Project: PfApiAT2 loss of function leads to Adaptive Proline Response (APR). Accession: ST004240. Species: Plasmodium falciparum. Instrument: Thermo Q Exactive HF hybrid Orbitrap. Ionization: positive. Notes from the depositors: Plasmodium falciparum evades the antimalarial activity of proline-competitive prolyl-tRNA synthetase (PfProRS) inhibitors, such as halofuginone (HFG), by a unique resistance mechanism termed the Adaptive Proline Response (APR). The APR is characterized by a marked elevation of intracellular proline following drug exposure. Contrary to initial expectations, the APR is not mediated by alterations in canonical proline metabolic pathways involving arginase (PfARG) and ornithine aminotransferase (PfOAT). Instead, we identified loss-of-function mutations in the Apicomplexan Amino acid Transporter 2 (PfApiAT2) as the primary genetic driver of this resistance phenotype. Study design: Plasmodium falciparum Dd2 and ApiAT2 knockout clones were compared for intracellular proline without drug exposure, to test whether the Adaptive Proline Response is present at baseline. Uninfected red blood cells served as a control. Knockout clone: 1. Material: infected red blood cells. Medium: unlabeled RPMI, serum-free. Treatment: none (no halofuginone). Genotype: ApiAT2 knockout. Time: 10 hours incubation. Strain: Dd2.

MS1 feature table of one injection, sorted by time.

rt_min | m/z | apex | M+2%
12.93 | 144.982 | 9.8e5 | -
12.93 | 72.081 | 9.2e5 | -
12.96 | 72.081 | 9.6e5 | -
12.96 | 118.065 | 6.9e5 | -
12.97 | 118.086 | 1.4e6 | -
12.97 | 124.087 | 4.2e5 | -
12.99 | 187.218 | 2.7e5 | -
12.99 | 72.081 | 9.4e5 | -
13.00 | 146.159 | 2.2e5 | -
13.01 | 187.218 | 2.8e5 | -
13.02 | 144.982 | 1.3e6 | -
13.02 | 83.060 | 4.8e5 | -
13.02 | 90.091 | 2.8e5 | -
13.02 | 184.986 | 2.5e5 | -
13.02 | 120.102 | 2.0e5 | -
13.03 | 118.086 | 1.5e6 | -
13.03 | 86.097 | 2.9e5 | -
13.04 | 186.214 | 5.7e5 | -
13.04 | 124.087 | 4.0e5 | -
13.04 | 187.218 | 2.7e5 | -
13.05 | 118.086 | 1.4e6 | -
13.05 | 216.096 | 2.8e5 | -
13.07 | 163.133 | 1.7e6 | -
13.07 | 125.986 | 1.1e6 | -
13.07 | 112.112 | 8.1e5 | -
13.07 | 146.154 | 2.2e5 | -
13.07 | 118.086 | 1.5e6 | -
13.07 | 186.213 | 7.2e5 | -
13.07 | 187.218 | 3.0e5 | -
13.07 | 146.159 | 2.8e5 | -
13.08 | 186.214 | 6.1e5 | -
13.10 | 72.081 | 1.0e6 | -
13.11 | 187.218 | 2.8e5 | -
13.12 | 186.213 | 6.9e5 | -
13.13 | 216.096 | 2.1e5 | -
13.14 | 72.081 | 8.3e5 | -
13.14 | 104.107 | 2.8e5 | -
13.16 | 216.095 | 2.3e5 | -
13.16 | 124.087 | 3.8e5 | -
13.17 | 187.218 | 2.7e5 | -
13.17 | 72.081 | 8.6e5 | -
13.18 | 216.096 | 2.1e5 | -
13.18 | 146.159 | 2.9e5 | -
13.19 | 146.154 | 2.4e5 | -
13.20 | 141.958 | 7.8e5 | -
13.23 | 112.112 | 9.1e5 | -
13.23 | 186.230 | 7.8e5 | -
13.23 | 149.023 | 5.6e5 | -
13.23 | 249.184 | 3.5e5 | -
13.23 | 187.218 | 2.9e5 | -
13.23 | 72.081 | 9.7e5 | -
13.24 | 186.213 | 5.9e5 | -
13.28 | 146.171 | 2.8e5 | -
13.28 | 187.218 | 3.0e5 | -
13.29 | 125.986 | 1.3e6 | -
13.29 | 72.081 | 9.0e5 | -
13.29 | 112.112 | 8.4e5 | -
13.29 | 104.107 | 3.0e5 | -
13.29 | 353.935 | 2.8e5 | -
13.29 | 116.071 | 2.2e5 | -
13.29 | 186.213 | 6.4e5 | -
13.29 | 84.960 | 4.8e5 | -
13.29 | 83.060 | 4.1e5 | -
13.30 | 131.163 | 5.9e5 | -
13.31 | 187.218 | 3.0e5 | -
13.32 | 118.086 | 1.4e6 | -
13.32 | 124.087 | 3.8e5 | -
13.33 | 216.096 | 2.4e5 | -
13.34 | 279.685 | 7.3e5 | -
13.34 | 125.986 | 1.1e6 | -
13.35 | 72.081 | 1.1e6 | -
13.35 | 141.958 | 8.6e5 | -
13.35 | 118.123 | 2.1e5 | -
13.35 | 158.154 | 6.0e5 | -
13.35 | 77.038 | 2.0e5 | -
13.36 | 187.218 | 3.1e5 | -
13.37 | 186.214 | 6.3e5 | -
13.37 | 146.154 | 2.0e5 | -
13.37 | 280.187 | 3.1e5 | -
13.39 | 141.958 | 8.8e5 | -
13.40 | 215.089 | 2.8e5 | -
13.41 | 186.213 | 6.7e5 | -
13.41 | 151.096 | 2.5e5 | -
13.41 | 146.159 | 2.4e5 | -
13.41 | 144.982 | 8.0e5 | -
13.42 | 125.986 | 1.0e6 | -
13.42 | 118.065 | 7.4e5 | -
13.42 | 124.087 | 3.9e5 | -
13.42 | 112.112 | 8.3e5 | -
13.42 | 187.218 | 3.4e5 | -
13.43 | 118.086 | 1.4e6 | -
13.45 | 72.081 | 8.6e5 | -
13.45 | 118.086 | 1.2e6 | -
13.47 | 118.086 | 1.4e6 | -
13.47 | 125.986 | 1.2e6 | -
13.47 | 131.162 | 7.8e5 | -
13.47 | 124.087 | 3.6e5 | -
13.48 | 187.218 | 2.8e5 | -
13.49 | 146.154 | 2.2e5 | -
13.50 | 125.986 | 9.6e5 | -
13.50 | 187.218 | 3.1e5 | -
13.51 | 118.086 | 1.3e6 | -
13.52 | 146.154 | 2.0e5 | -
13.53 | 186.235 | 1.9e5 | -
13.54 | 144.982 | 7.7e5 | -
13.54 | 215.089 | 2.8e5 | -
13.55 | 125.986 | 1.0e6 | -
13.55 | 112.112 | 7.6e5 | -
13.55 | 124.087 | 3.5e5 | -
13.56 | 186.213 | 6.7e5 | -
13.59 | 216.096 | 2.4e5 | -
13.59 | 187.218 | 3.0e5 | -
13.60 | 118.086 | 1.4e6 | -
13.60 | 141.958 | 9.5e5 | -
13.61 | 160.023 | 3.9e5 | -
13.61 | 146.154 | 2.3e5 | -
13.63 | 72.081 | 8.2e5 | -
13.64 | 146.171 | 2.1e5 | -
13.64 | 186.214 | 6.4e5 | -
13.64 | 187.218 | 3.3e5 | -
13.66 | 187.218 | 2.8e5 | -
13.67 | 216.095 | 2.4e5 | -
13.68 | 72.081 | 7.1e5 | -
13.69 | 124.087 | 3.6e5 | -
13.70 | 72.081 | 7.2e5 | -
13.72 | 187.218 | 3.4e5 | -
13.73 | 89.060 | 2.5e5 | -
13.74 | 118.086 | 1.4e6 | -
13.74 | 125.986 | 1.0e6 | -
13.74 | 124.087 | 3.6e5 | -
13.76 | 112.112 | 5.7e5 | -
13.77 | 187.218 | 3.0e5 | -
13.77 | 118.087 | 1.1e6 | -
13.77 | 118.123 | 2.0e5 | -
13.78 | 141.958 | 9.9e5 | -
13.78 | 72.081 | 8.4e5 | -
13.78 | 158.154 | 6.4e5 | -
13.78 | 102.128 | 2.9e5 | -
13.78 | 146.159 | 2.4e5 | -
13.78 | 146.154 | 2.1e5 | -
13.81 | 187.218 | 3.4e5 | -
13.82 | 215.089 | 3.1e5 | -
13.82 | 214.080 | 4.2e5 | -
13.83 | 125.986 | 1.0e6 | -
13.83 | 124.087 | 3.2e5 | -
13.86 | 118.065 | 7.0e5 | -
13.87 | 118.086 | 1.3e6 | -
13.87 | 72.081 | 7.7e5 | -
13.87 | 146.171 | 2.2e5 | -
13.88 | 146.154 | 2.3e5 | -
13.89 | 160.023 | 3.5e5 | -
13.92 | 186.214 | 7.2e5 | -
13.94 | 72.081 | 6.9e5 | -
13.94 | 118.087 | 1.2e6 | -
13.94 | 118.065 | 6.5e5 | -
13.94 | 187.218 | 3.4e5 | -
13.94 | 144.982 | 8.6e5 | -
13.94 | 186.214 | 7.5e5 | -
13.97 | 215.089 | 2.9e5 | -
13.97 | 146.159 | 2.0e5 | -
13.98 | 146.159 | 2.2e5 | -
13.98 | 124.087 | 3.8e5 | -
13.98 | 187.218 | 3.1e5 | -
13.98 | 186.230 | 7.7e5 | -
13.98 | 186.213 | 7.6e5 | -
13.98 | 72.081 | 7.4e5 | -
13.98 | 186.213 | 6.3e5 | -
13.98 | 90.091 | 2.1e5 | -
13.99 | 118.087 | 1.2e6 | -
13.99 | 141.958 | 1.0e6 | -
14.02 | 125.986 | 1.1e6 | -
14.02 | 124.087 | 3.6e5 | -
14.02 | 187.218 | 2.9e5 | -
14.06 | 72.081 | 8.5e5 | -
14.06 | 118.086 | 1.3e6 | -
14.06 | 107.070 | 4.4e5 | -
14.06 | 187.218 | 2.9e5 | -
14.06 | 146.154 | 2.2e5 | -
14.09 | 144.982 | 8.8e5 | -
14.09 | 118.065 | 7.0e5 | -
14.10 | 72.081 | 7.4e5 | -
14.11 | 124.087 | 3.2e5 | -
14.11 | 187.218 | 2.9e5 | -
14.12 | 118.086 | 1.3e6 | -
14.12 | 141.958 | 9.9e5 | -
14.12 | 158.154 | 5.0e5 | -
14.13 | 186.213 | 6.4e5 | -
14.14 | 104.107 | 3.4e5 | -
14.15 | 187.218 | 3.4e5 | -
14.16 | 146.171 | 1.9e5 | -
14.16 | 72.081 | 6.6e5 | -
14.17 | 188.228 | 8.6e5 | -
14.17 | 151.096 | 2.1e5 | -
14.19 | 187.218 | 2.8e5 | -
14.19 | 186.233 | 3.0e5 | -
14.20 | 118.086 | 1.2e6 | -
14.20 | 186.214 | 5.9e5 | -
14.20 | 187.218 | 3.0e5 | -
14.22 | 131.163 | 6.0e5 | -
14.23 | 72.081 | 6.3e5 | -
14.24 | 757.400 | 2.7e5 | -
14.25 | 141.958 | 9.9e5 | -
14.25 | 215.089 | 2.9e5 | -
14.25 | 216.096 | 2.4e5 | -
14.26 | 118.086 | 1.1e6 | -
14.26 | 72.081 | 6.1e5 | -
14.27 | 131.163 | 6.4e5 | -
14.30 | 118.086 | 1.1e6 | -
14.30 | 187.218 | 3.1e5 | -
14.30 | 146.154 | 2.3e5 | -
14.31 | 141.958 | 1.1e6 | -
14.31 | 186.213 | 6.4e5 | -
14.31 | 214.080 | 4.1e5 | -
14.32 | 72.081 | 6.5e5 | -
14.33 | 187.218 | 2.7e5 | -
14.34 | 118.065 | 7.3e5 | -
14.35 | 118.086 | 1.1e6 | -
14.35 | 72.081 | 6.0e5 | -
14.35 | 215.089 | 3.1e5 | -
14.35 | 757.251 | 3.1e5 | -
14.36 | 797.000 | 3.6e5 | -
14.36 | 757.098 | 2.7e5 | -
14.38 | 144.982 | 8.6e5 | -
14.38 | 104.107 | 4.1e5 | -
14.38 | 118.086 | 1.2e6 | -
14.38 | 721.286 | 2.2e5 | -
14.39 | 186.214 | 6.1e5 | -
14.39 | 141.958 | 9.9e5 | -
14.39 | 757.299 | 2.1e5 | -
14.39 | 146.154 | 1.9e5 | -
14.39 | 187.218 | 3.0e5 | -
14.40 | 797.052 | 2.1e5 | -
14.40 | 107.070 | 3.6e5 | -
14.41 | 72.081 | 5.8e5 | -
14.41 | 757.398 | 3.1e5 | -
14.41 | 187.218 | 2.7e5 | -
14.41 | 186.213 | 6.4e5 | -
14.43 | 124.087 | 3.2e5 | -
14.43 | 757.200 | 2.1e5 | -
14.43 | 187.218 | 2.8e5 | -
14.46 | 721.285 | 2.4e5 | -
14.46 | 797.157 | 2.1e5 | -
14.47 | 187.218 | 2.8e5 | -
14.47 | 146.154 | 2.0e5 | -
14.47 | 141.958 | 1.1e6 | -
14.47 | 215.089 | 3.2e5 | -
14.48 | 186.213 | 6.8e5 | -
14.49 | 72.081 | 7.0e5 | -
14.50 | 797.158 | 2.1e5 | -
14.51 | 124.087 | 4.0e5 | -
14.51 | 796.999 | 3.1e5 | -
14.51 | 146.154 | 2.3e5 | -
14.52 | 144.982 | 9.2e5 | -
14.52 | 118.086 | 1.2e6 | -
14.53 | 129.139 | 1.6e6 | -
14.54 | 144.982 | 9.1e5 | -
14.54 | 797.316 | 2.2e5 | -
14.55 | 84.960 | 4.9e5 | -
14.55 | 141.958 | 1.1e6 | -
14.55 | 187.218 | 3.3e5 | -
14.56 | 125.986 | 1.1e6 | -
14.57 | 118.086 | 1.3e6 | -
14.57 | 143.997 | 3.7e5 | -
14.57 | 124.087 | 3.6e5 | -
14.57 | 146.154 | 1.9e5 | -
14.58 | 797.157 | 1.9e5 | -
14.60 | 187.218 | 3.0e5 | -
14.60 | 146.154 | 2.1e5 | -
14.60 | 118.086 | 1.1e6 | -
14.60 | 84.960 | 3.9e5 | -
14.61 | 83.060 | 4.4e5 | -
14.62 | 72.081 | 6.1e5 | -
14.62 | 757.298 | 2.2e5 | -
14.62 | 186.214 | 6.5e5 | -
14.63 | 84.960 | 4.1e5 | -
14.64 | 118.086 | 1.1e6 | -
14.64 | 144.982 | 8.4e5 | -
14.64 | 104.107 | 3.2e5 | -
14.65 | 187.218 | 3.1e5 | -
14.66 | 216.096 | 2.3e5 | -
14.67 | 77.038 | 1.9e5 | -
14.68 | 118.086 | 1.1e6 | -
14.68 | 187.218 | 2.9e5 | -
14.69 | 118.086 | 1.2e6 | -
14.69 | 72.081 | 5.8e5 | -
14.70 | 796.999 | 2.0e5 | -
14.70 | 124.087 | 3.1e5 | -
14.71 | 146.154 | 2.4e5 | -
14.73 | 187.218 | 3.0e5 | -
14.74 | 118.086 | 1.2e6 | -
14.74 | 141.958 | 1.2e6 | -
14.74 | 144.982 | 9.7e5 | -
14.74 | 186.228 | 7.3e5 | -
14.74 | 186.213 | 6.9e5 | -
14.74 | 124.087 | 3.4e5 | -
14.75 | 125.986 | 1.1e6 | -
14.78 | 187.218 | 2.9e5 | -
14.79 | 72.081 | 5.6e5 | -
14.80 | 187.218 | 3.4e5 | -
14.81 | 216.095 | 2.2e5 | -
14.83 | 72.081 | 5.8e5 | -
14.84 | 118.086 | 1.2e6 | -
14.84 | 186.213 | 6.7e5 | -
14.84 | 124.087 | 3.8e5 | -
14.84 | 187.218 | 3.5e5 | -
14.85 | 187.218 | 3.1e5 | -
14.85 | 130.142 | 2.0e5 | -
14.89 | 187.218 | 3.3e5 | -
14.89 | 163.133 | 1.7e6 | -
14.89 | 141.958 | 1.3e6 | -
14.89 | 72.081 | 6.3e5 | -
14.91 | 215.089 | 3.0e5 | -
14.92 | 144.982 | 9.0e5 | -
14.93 | 118.086 | 1.2e6 | -
14.93 | 187.218 | 3.2e5 | -
14.93 | 72.081 | 5.3e5 | -
14.94 | 186.213 | 6.4e5 | -
14.94 | 124.087 | 3.3e5 | -
14.96 | 72.081 | 5.4e5 | -
14.98 | 187.218 | 3.5e5 | -
14.99 | 797.157 | 2.2e5 | -
15.01 | 186.213 | 6.8e5 | -
15.01 | 214.079 | 4.4e5 | -
15.01 | 215.089 | 2.7e5 | -
15.02 | 72.081 | 5.5e5 | -
15.03 | 84.960 | 4.6e5 | -
15.03 | 187.218 | 3.0e5 | -
15.03 | 146.154 | 2.3e5 | -
15.04 | 118.086 | 1.3e6 | -
15.05 | 72.081 | 6.0e5 | -
15.06 | 160.022 | 3.4e5 | -
15.06 | 216.096 | 2.5e5 | -
15.08 | 186.213 | 7.0e5 | -
15.08 | 187.218 | 3.2e5 | -
15.08 | 90.091 | 2.0e5 | -
15.08 | 141.958 | 1.3e6 | -
15.08 | 144.982 | 9.6e5 | -
15.08 | 186.214 | 7.0e5 | -
15.08 | 107.070 | 3.8e5 | -
15.09 | 118.086 | 1.2e6 | -
15.10 | 124.087 | 4.1e5 | -
15.11 | 279.158 | 2.8e5 | -
15.11 | 164.136 | 2.1e5 | -
15.14 | 72.081 | 6.1e5 | -
15.14 | 124.087 | 3.6e5 | -
15.14 | 146.154 | 2.1e5 | -
15.14 | 89.060 | 2.0e5 | -
15.18 | 216.096 | 2.2e5 | -
15.19 | 186.213 | 6.5e5 | -
15.19 | 141.958 | 1.3e6 | -
15.21 | 144.982 | 8.8e5 | -
15.23 | 187.218 | 3.3e5 | -
15.23 | 216.096 | 2.4e5 | -
15.24 | 118.086 | 1.3e6 | -
15.24 | 125.986 | 1.0e6 | -
15.24 | 144.982 | 8.8e5 | -
15.24 | 118.065 | 6.7e5 | -
15.24 | 124.087 | 3.1e5 | -
15.25 | 118.087 | 1.2e6 | -
15.25 | 83.060 | 4.2e5 | -
15.26 | 187.218 | 3.0e5 | -
15.27 | 216.094 | 2.4e5 | -
15.28 | 186.213 | 7.7e5 | -
15.28 | 186.214 | 6.6e5 | -
15.28 | 84.960 | 4.9e5 | -
15.29 | 118.086 | 1.3e6 | -
15.30 | 187.218 | 3.0e5 | -
15.31 | 129.052 | 2.1e5 | -
15.31 | 141.958 | 1.4e6 | -
15.32 | 124.087 | 3.2e5 | -
15.34 | 72.081 | 5.5e5 | -
15.37 | 144.982 | 9.7e5 | -
15.38 | 131.163 | 5.8e5 | -
15.40 | 72.081 | 5.0e5 | -
15.40 | 118.086 | 1.2e6 | -
15.41 | 125.986 | 1.2e6 | -
15.41 | 144.982 | 1.1e6 | -
15.41 | 118.065 | 7.1e5 | -
15.41 | 124.087 | 3.4e5 | -
15.42 | 118.086 | 1.4e6 | -
15.42 | 187.218 | 3.1e5 | -
15.45 | 124.087 | 3.1e5 | -
15.46 | 187.218 | 2.9e5 | -
15.46 | 144.982 | 8.5e5 | -
15.46 | 186.214 | 5.2e5 | -
15.47 | 72.081 | 4.7e5 | -
15.49 | 144.982 | 1.0e6 | -
15.49 | 124.087 | 3.1e5 | -
15.50 | 215.089 | 2.8e5 | -
15.50 | 141.958 | 1.4e6 | -
15.50 | 118.086 | 1.2e6 | -
15.50 | 144.982 | 9.9e5 | -
15.50 | 186.213 | 6.9e5 | -
15.52 | 187.218 | 2.9e5 | -
15.52 | 214.080 | 4.1e5 | -
15.54 | 124.087 | 3.3e5 | -
15.56 | 118.086 | 1.3e6 | -
15.58 | 187.218 | 3.2e5 | -
15.61 | 159.969 | 6.3e5 | -
15.62 | 147.168 | 1.4e6 | -
